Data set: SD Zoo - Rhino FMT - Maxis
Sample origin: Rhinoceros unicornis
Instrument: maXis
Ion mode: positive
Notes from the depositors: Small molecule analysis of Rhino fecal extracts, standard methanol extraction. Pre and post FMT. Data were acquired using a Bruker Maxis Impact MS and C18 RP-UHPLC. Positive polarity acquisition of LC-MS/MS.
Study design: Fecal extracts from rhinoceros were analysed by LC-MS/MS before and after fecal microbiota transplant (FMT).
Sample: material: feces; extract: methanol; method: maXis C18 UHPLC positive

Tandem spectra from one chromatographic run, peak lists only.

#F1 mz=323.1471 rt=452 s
| m/z | rel. int. |
|---|---|
| 186.222 | 999 |
| 323.147 | 705 |
| 267.123 | 267 |
| 123.044 | 227 |
| 111.083 | 201 |
| 149.056 | 165 |
| 237.104 | 157 |

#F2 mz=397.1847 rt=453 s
| m/z | rel. int. |
|---|---|
| 209.078 | 999 |
| 303.183 | 892 |
| 237.111 | 496 |
| 163.075 | 492 |
| 267.117 | 448 |
| 207.102 | 437 |
| 91.054 | 426 |
| 397.187 | 418 |
| 125.022 | 407 |
| 211.094 | 403 |
| 165.092 | 381 |
| 179.069 | 329 |
| 175.150 | 307 |
| 139.038 | 300 |
| 191.182 | 300 |
| 95.084 | 285 |
| 223.093 | 281 |

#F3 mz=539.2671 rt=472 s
| m/z | rel. int. |
|---|---|
| 539.266 | 999 |
| 181.084 | 87 |
| 123.043 | 83 |
| 295.146 | 63 |
| 495.270 | 61 |
| 237.114 | 52 |
| 345.240 | 49 |
| 537.266 | 43 |
| 235.131 | 38 |
| 200.956 | 37 |
| 425.215 | 34 |
| 177.092 | 34 |
| 480.264 | 32 |
| 139.113 | 31 |
| 251.130 | 31 |
| 171.035 | 31 |
| 239.118 | 31 |
| 253.099 | 31 |
| 195.070 | 29 |
| 193.080 | 29 |
| 291.123 | 28 |
| 179.068 | 28 |

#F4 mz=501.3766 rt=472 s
| m/z | rel. int. |
|---|---|
| 501.376 | 999 |
| 237.110 | 127 |
| 181.085 | 119 |
| 295.153 | 86 |
| 137.058 | 59 |
| 223.094 | 59 |
| 255.120 | 58 |
| 123.043 | 45 |
| 155.110 | 42 |
| 235.133 | 42 |
| 251.125 | 42 |
| 179.068 | 41 |
| 343.217 | 40 |
| 153.052 | 38 |
| 195.101 | 35 |
| 327.147 | 35 |
| 499.248 | 35 |
| 193.087 | 33 |
| 163.076 | 33 |
| 499.342 | 32 |
| 239.078 | 32 |

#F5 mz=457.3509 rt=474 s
| m/z | rel. int. |
|---|---|
| 457.350 | 999 |
| 123.042 | 203 |
| 137.057 | 155 |
| 121.063 | 117 |
| 209.077 | 110 |
| 181.080 | 106 |
| 267.118 | 100 |
| 193.082 | 76 |
| 139.007 | 76 |
| 455.220 | 76 |
| 255.119 | 71 |
| 165.059 | 70 |
| 237.105 | 66 |
| 179.070 | 62 |
| 227.089 | 62 |
| 195.096 | 53 |
| 383.167 | 52 |
| 219.097 | 50 |
| 195.064 | 48 |

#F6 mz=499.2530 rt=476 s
| m/z | rel. int. |
|---|---|
| 181.085 | 999 |
| 237.108 | 973 |
| 123.041 | 905 |
| 197.080 | 494 |
| 193.088 | 488 |
| 295.153 | 460 |
| 163.075 | 408 |
| 223.097 | 382 |
| 239.091 | 360 |
| 179.107 | 357 |
| 238.110 | 340 |
| 497.224 | 337 |
| 90.978 | 322 |
| 252.130 | 322 |
| 497.260 | 294 |
| 235.136 | 288 |
| 151.076 | 263 |
| 251.129 | 263 |
| 239.124 | 260 |
| 179.069 | 257 |
| 311.149 | 237 |
| 195.102 | 231 |

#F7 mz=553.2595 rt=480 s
| m/z | rel. int. |
|---|---|
| 553.256 | 999 |
| 551.267 | 156 |
| 193.086 | 82 |
| 123.042 | 82 |
| 197.083 | 79 |
| 237.111 | 72 |
| 419.183 | 68 |
| 181.084 | 67 |
| 223.094 | 67 |
| 179.069 | 66 |
| 209.077 | 55 |
| 293.132 | 52 |
| 309.130 | 51 |
| 349.159 | 48 |
| 97.065 | 47 |
| 255.117 | 45 |
| 191.069 | 44 |
| 219.099 | 43 |
| 271.116 | 41 |
| 369.192 | 41 |
| 253.110 | 40 |
| 137.057 | 39 |

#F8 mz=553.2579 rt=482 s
| m/z | rel. int. |
|---|---|
| 553.257 | 999 |
| 123.046 | 130 |
| 551.266 | 117 |
| 181.085 | 110 |
| 419.183 | 100 |
| 251.130 | 67 |
| 551.625 | 67 |
| 311.145 | 60 |
| 309.172 | 57 |
| 121.063 | 54 |
| 551.363 | 52 |
| 369.188 | 51 |
| 195.100 | 50 |
| 293.139 | 50 |
| 513.374 | 48 |
| 307.188 | 48 |
| 183.061 | 47 |
| 323.143 | 47 |
| 165.053 | 47 |
| 123.023 | 46 |
| 249.147 | 46 |
| 267.112 | 44 |

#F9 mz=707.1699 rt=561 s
| m/z | rel. int. |
|---|---|
| 707.170 | 999 |
| 123.044 | 69 |
| 181.084 | 37 |
| 137.056 | 37 |
| 255.120 | 33 |
| 311.148 | 33 |
| 197.079 | 28 |
| 239.091 | 27 |
| 705.377 | 25 |
| 385.178 | 24 |
| 179.071 | 24 |
| 327.143 | 22 |
| 361.032 | 22 |
| 163.076 | 21 |
| 329.158 | 21 |
| 193.081 | 20 |
| 341.155 | 20 |
| 269.136 | 20 |
| 381.187 | 20 |
| 437.206 | 19 |
| 295.147 | 19 |
| 158.966 | 19 |

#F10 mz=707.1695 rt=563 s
| m/z | rel. int. |
|---|---|
| 707.170 | 999 |
| 123.041 | 138 |
| 705.368 | 120 |
| 237.108 | 115 |
| 195.098 | 95 |
| 295.157 | 76 |
| 329.159 | 74 |
| 327.148 | 68 |
| 269.147 | 67 |
| 197.081 | 62 |
| 345.154 | 60 |
| 385.189 | 58 |
| 179.106 | 57 |
| 369.195 | 57 |
| 341.161 | 51 |
| 235.131 | 49 |
| 253.145 | 49 |
| 255.122 | 48 |
| 137.059 | 45 |
| 330.163 | 44 |
| 295.121 | 42 |
| 317.102 | 42 |

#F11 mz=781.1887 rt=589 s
| m/z | rel. int. |
|---|---|
| 781.188 | 999 |
| 123.042 | 79 |
| 237.109 | 59 |
| 325.162 | 51 |
| 355.071 | 46 |
| 351.182 | 42 |
| 323.145 | 39 |
| 357.070 | 38 |
| 216.923 | 36 |
| 369.188 | 36 |
| 251.126 | 35 |
| 184.889 | 32 |
| 435.194 | 30 |
| 209.077 | 30 |
| 443.221 | 29 |
| 359.032 | 28 |
| 267.126 | 28 |
| 321.159 | 28 |
| 255.120 | 27 |
| 295.160 | 27 |
| 269.137 | 26 |
| 90.977 | 26 |

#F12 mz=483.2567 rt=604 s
| m/z | rel. int. |
|---|---|
| 237.111 | 999 |
| 123.041 | 719 |
| 181.084 | 569 |
| 295.152 | 523 |
| 195.100 | 450 |
| 209.080 | 405 |
| 179.066 | 389 |
| 353.192 | 337 |
| 235.132 | 278 |
| 481.268 | 267 |
| 223.095 | 256 |
| 137.058 | 251 |
| 193.083 | 223 |
| 251.128 | 220 |
| 483.255 | 203 |
| 197.078 | 198 |
| 277.145 | 194 |
| 183.063 | 188 |
| 179.105 | 187 |
| 177.090 | 182 |
| 279.157 | 177 |
| 253.140 | 158 |

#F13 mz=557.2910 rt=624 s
| m/z | rel. int. |
|---|---|
| 237.110 | 999 |
| 181.085 | 857 |
| 295.153 | 572 |
| 195.099 | 472 |
| 197.081 | 464 |
| 123.042 | 422 |
| 137.058 | 402 |
| 223.094 | 357 |
| 179.069 | 349 |
| 253.142 | 273 |
| 555.276 | 272 |
| 255.120 | 258 |
| 235.133 | 256 |
| 251.127 | 249 |
| 557.299 | 247 |
| 193.083 | 235 |
| 311.146 | 235 |
| 313.161 | 230 |
| 353.192 | 226 |
| 209.080 | 221 |
| 369.191 | 207 |
| 226.951 | 205 |

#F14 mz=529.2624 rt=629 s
| m/z | rel. int. |
|---|---|
| 123.042 | 999 |
| 209.078 | 741 |
| 137.059 | 703 |
| 197.079 | 660 |
| 181.084 | 657 |
| 195.102 | 652 |
| 158.965 | 533 |
| 295.154 | 454 |
| 237.111 | 408 |
| 255.118 | 363 |
| 529.265 | 348 |
| 193.083 | 345 |
| 281.138 | 337 |
| 269.135 | 327 |
| 271.115 | 308 |
| 251.126 | 298 |
| 183.062 | 296 |
| 527.287 | 289 |
| 226.955 | 273 |
| 223.096 | 261 |
| 329.160 | 255 |
| 221.117 | 250 |

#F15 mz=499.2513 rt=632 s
| m/z | rel. int. |
|---|---|
| 237.109 | 999 |
| 123.042 | 900 |
| 181.084 | 601 |
| 295.153 | 534 |
| 235.131 | 495 |
| 497.269 | 465 |
| 179.069 | 453 |
| 195.100 | 429 |
| 223.096 | 389 |
| 137.059 | 387 |
| 255.119 | 372 |
| 309.168 | 358 |
| 158.966 | 355 |
| 311.146 | 345 |
| 209.079 | 337 |
| 183.062 | 319 |
| 197.079 | 302 |
| 193.084 | 300 |
| 177.090 | 287 |
| 251.126 | 275 |
| 179.104 | 263 |
| 293.174 | 252 |

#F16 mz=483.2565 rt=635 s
| m/z | rel. int. |
|---|---|
| 123.042 | 999 |
| 237.110 | 872 |
| 181.084 | 652 |
| 195.100 | 568 |
| 295.153 | 541 |
| 209.078 | 470 |
| 179.069 | 464 |
| 483.260 | 380 |
| 251.123 | 314 |
| 223.095 | 308 |
| 235.131 | 306 |
| 137.057 | 301 |
| 351.176 | 270 |
| 481.245 | 259 |
| 193.083 | 256 |
| 209.115 | 218 |
| 255.121 | 216 |
| 221.116 | 194 |
| 309.132 | 191 |
| 163.072 | 188 |
| 121.062 | 184 |
| 253.139 | 183 |

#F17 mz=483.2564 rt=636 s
| m/z | rel. int. |
|---|---|
| 237.110 | 999 |
| 295.152 | 869 |
| 123.042 | 855 |
| 195.099 | 521 |
| 181.084 | 434 |
| 223.094 | 429 |
| 179.069 | 399 |
| 251.126 | 306 |
| 193.085 | 294 |
| 137.056 | 291 |
| 253.143 | 282 |
| 353.195 | 275 |
| 483.258 | 267 |
| 209.080 | 250 |
| 183.064 | 238 |
| 351.177 | 235 |
| 221.113 | 235 |
| 255.119 | 231 |
| 293.133 | 231 |
| 177.087 | 224 |
| 238.114 | 217 |
| 163.073 | 211 |

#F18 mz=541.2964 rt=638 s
| m/z | rel. int. |
|---|---|
| 237.112 | 999 |
| 295.153 | 887 |
| 123.042 | 864 |
| 195.100 | 702 |
| 181.085 | 450 |
| 193.085 | 400 |
| 251.127 | 390 |
| 539.282 | 389 |
| 267.122 | 382 |
| 137.058 | 363 |
| 353.196 | 355 |
| 209.078 | 352 |
| 293.135 | 314 |
| 253.141 | 295 |
| 223.096 | 278 |
| 121.064 | 244 |
| 179.069 | 239 |
| 200.951 | 229 |
| 239.090 | 209 |
| 293.174 | 204 |
| 277.138 | 196 |
| 279.121 | 188 |

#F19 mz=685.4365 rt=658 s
| m/z | rel. int. |
|---|---|
| 685.437 | 999 |
| 123.041 | 30 |
| 329.157 | 18 |
| 237.110 | 17 |
| 311.147 | 15 |
| 295.152 | 14 |
| 137.059 | 14 |
| 181.085 | 13 |
| 226.950 | 13 |
| 179.066 | 13 |
| 323.152 | 13 |
| 195.100 | 12 |
| 381.194 | 12 |
| 267.126 | 12 |
| 209.078 | 12 |
| 369.188 | 12 |
| 683.353 | 11 |
| 255.121 | 11 |
| 251.126 | 10 |
| 341.158 | 9 |
| 223.095 | 9 |
| 383.201 | 9 |

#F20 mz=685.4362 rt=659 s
| m/z | rel. int. |
|---|---|
| 685.436 | 999 |
| 237.111 | 29 |
| 123.043 | 27 |
| 255.121 | 23 |
| 137.057 | 23 |
| 209.078 | 23 |
| 295.154 | 20 |
| 369.188 | 20 |
| 181.084 | 19 |
| 251.128 | 19 |
| 193.084 | 19 |
| 385.178 | 19 |
| 381.195 | 19 |
| 325.161 | 18 |
| 197.078 | 17 |
| 226.951 | 17 |
| 329.157 | 16 |
| 323.147 | 16 |
| 311.146 | 14 |
| 683.346 | 14 |
| 341.157 | 12 |
| 179.065 | 12 |

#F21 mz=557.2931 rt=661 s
| m/z | rel. int. |
|---|---|
| 123.042 | 999 |
| 181.084 | 839 |
| 237.110 | 740 |
| 295.151 | 613 |
| 195.100 | 600 |
| 226.952 | 385 |
| 255.120 | 377 |
| 193.084 | 365 |
| 209.078 | 362 |
| 158.965 | 349 |
| 311.148 | 331 |
| 137.059 | 314 |
| 197.080 | 312 |
| 235.129 | 276 |
| 251.125 | 274 |
| 183.063 | 272 |
| 253.142 | 265 |
| 309.170 | 245 |
| 555.286 | 233 |
| 353.191 | 206 |
| 177.088 | 201 |
| 369.191 | 201 |

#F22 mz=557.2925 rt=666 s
| m/z | rel. int. |
|---|---|
| 123.042 | 999 |
| 237.112 | 960 |
| 181.084 | 864 |
| 195.100 | 699 |
| 226.953 | 614 |
| 223.095 | 593 |
| 295.151 | 593 |
| 179.068 | 592 |
| 197.080 | 586 |
| 209.080 | 528 |
| 311.147 | 504 |
| 309.166 | 475 |
| 267.122 | 474 |
| 235.131 | 469 |
| 557.292 | 437 |
| 158.965 | 406 |
| 253.106 | 397 |
| 193.085 | 397 |
| 251.124 | 389 |
| 293.137 | 376 |
| 255.121 | 353 |
| 425.216 | 340 |

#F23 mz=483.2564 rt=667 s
| m/z | rel. int. |
|---|---|
| 237.111 | 999 |
| 181.083 | 664 |
| 123.042 | 603 |
| 295.152 | 582 |
| 235.132 | 349 |
| 209.079 | 331 |
| 195.099 | 302 |
| 193.084 | 286 |
| 353.196 | 279 |
| 223.094 | 278 |
| 179.067 | 276 |
| 137.058 | 219 |
| 293.135 | 208 |
| 209.116 | 194 |
| 483.254 | 178 |
| 481.246 | 156 |
| 277.141 | 155 |
| 311.147 | 154 |
| 253.141 | 150 |
| 251.124 | 148 |
| 121.063 | 147 |
| 351.177 | 128 |

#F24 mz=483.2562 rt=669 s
| m/z | rel. int. |
|---|---|
| 237.110 | 999 |
| 123.043 | 698 |
| 295.153 | 661 |
| 195.100 | 581 |
| 181.083 | 578 |
| 137.058 | 372 |
| 179.069 | 365 |
| 353.194 | 326 |
| 223.093 | 316 |
| 481.270 | 300 |
| 293.134 | 298 |
| 351.175 | 267 |
| 235.129 | 265 |
| 165.054 | 248 |
| 197.080 | 246 |
| 193.085 | 239 |
| 481.241 | 239 |
| 177.090 | 223 |
| 121.064 | 221 |
| 251.126 | 217 |
| 255.119 | 213 |
| 209.079 | 203 |

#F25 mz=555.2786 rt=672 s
| m/z | rel. int. |
|---|---|
| 123.043 | 999 |
| 237.111 | 752 |
| 295.154 | 640 |
| 181.085 | 524 |
| 195.100 | 519 |
| 209.079 | 451 |
| 223.095 | 377 |
| 179.070 | 366 |
| 226.952 | 353 |
| 311.147 | 346 |
| 255.122 | 341 |
| 193.081 | 327 |
| 158.963 | 318 |
| 251.127 | 299 |
| 179.105 | 281 |
| 137.058 | 277 |
| 253.107 | 239 |
| 309.168 | 232 |
| 183.064 | 221 |
| 267.119 | 217 |
| 221.116 | 215 |
| 553.259 | 215 |

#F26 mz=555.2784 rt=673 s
| m/z | rel. int. |
|---|---|
| 237.111 | 999 |
| 295.152 | 918 |
| 123.042 | 887 |
| 181.085 | 882 |
| 195.099 | 812 |
| 179.068 | 519 |
| 226.953 | 426 |
| 311.145 | 401 |
| 221.117 | 345 |
| 209.080 | 336 |
| 251.126 | 335 |
| 193.084 | 317 |
| 177.090 | 309 |
| 553.295 | 301 |
| 555.279 | 300 |
| 253.142 | 292 |
| 253.104 | 290 |
| 158.965 | 285 |
| 295.117 | 272 |
| 223.096 | 265 |
| 137.057 | 264 |
| 235.131 | 262 |

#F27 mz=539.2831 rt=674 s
| m/z | rel. int. |
|---|---|
| 282.280 | 999 |
| 299.306 | 195 |
| 283.284 | 185 |
| 181.084 | 134 |
| 281.296 | 130 |
| 123.042 | 122 |
| 237.110 | 117 |
| 295.154 | 106 |
| 251.127 | 75 |
| 293.138 | 75 |
| 195.101 | 72 |
| 137.058 | 66 |
| 235.132 | 63 |
| 179.069 | 63 |
| 537.263 | 59 |
| 539.284 | 57 |
| 277.144 | 52 |
| 311.148 | 51 |
| 267.122 | 45 |
| 351.179 | 44 |
| 300.319 | 42 |
| 158.966 | 42 |

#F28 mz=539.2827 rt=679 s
| m/z | rel. int. |
|---|---|
| 282.280 | 999 |
| 123.043 | 231 |
| 299.307 | 206 |
| 283.283 | 200 |
| 237.109 | 175 |
| 181.084 | 140 |
| 295.154 | 133 |
| 195.100 | 117 |
| 193.085 | 112 |
| 281.295 | 101 |
| 197.079 | 90 |
| 235.129 | 87 |
| 179.068 | 83 |
| 251.129 | 78 |
| 277.143 | 78 |
| 309.167 | 77 |
| 537.260 | 77 |
| 539.291 | 70 |
| 209.081 | 61 |
| 351.180 | 59 |
| 132.988 | 58 |
| 300.309 | 57 |

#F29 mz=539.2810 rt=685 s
| m/z | rel. int. |
|---|---|
| 282.280 | 999 |
| 237.110 | 666 |
| 181.084 | 564 |
| 123.042 | 563 |
| 295.153 | 394 |
| 195.099 | 368 |
| 251.126 | 337 |
| 299.307 | 285 |
| 223.094 | 285 |
| 309.166 | 284 |
| 537.262 | 262 |
| 209.079 | 243 |
| 293.135 | 235 |
| 221.118 | 228 |
| 311.146 | 226 |
| 281.296 | 225 |
| 235.131 | 211 |
| 253.140 | 208 |
| 267.122 | 193 |
| 539.284 | 183 |
| 253.105 | 176 |
| 193.085 | 172 |

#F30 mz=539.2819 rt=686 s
| m/z | rel. int. |
|---|---|
| 282.280 | 999 |
| 237.110 | 812 |
| 181.084 | 747 |
| 123.042 | 674 |
| 195.100 | 657 |
| 295.151 | 561 |
| 539.280 | 397 |
| 179.070 | 393 |
| 293.137 | 341 |
| 193.085 | 306 |
| 279.119 | 300 |
| 311.147 | 297 |
| 537.260 | 295 |
| 209.080 | 290 |
| 351.181 | 290 |
| 223.097 | 284 |
| 283.283 | 281 |
| 299.307 | 280 |
| 251.126 | 270 |
| 353.195 | 253 |
| 409.223 | 241 |
| 235.130 | 240 |
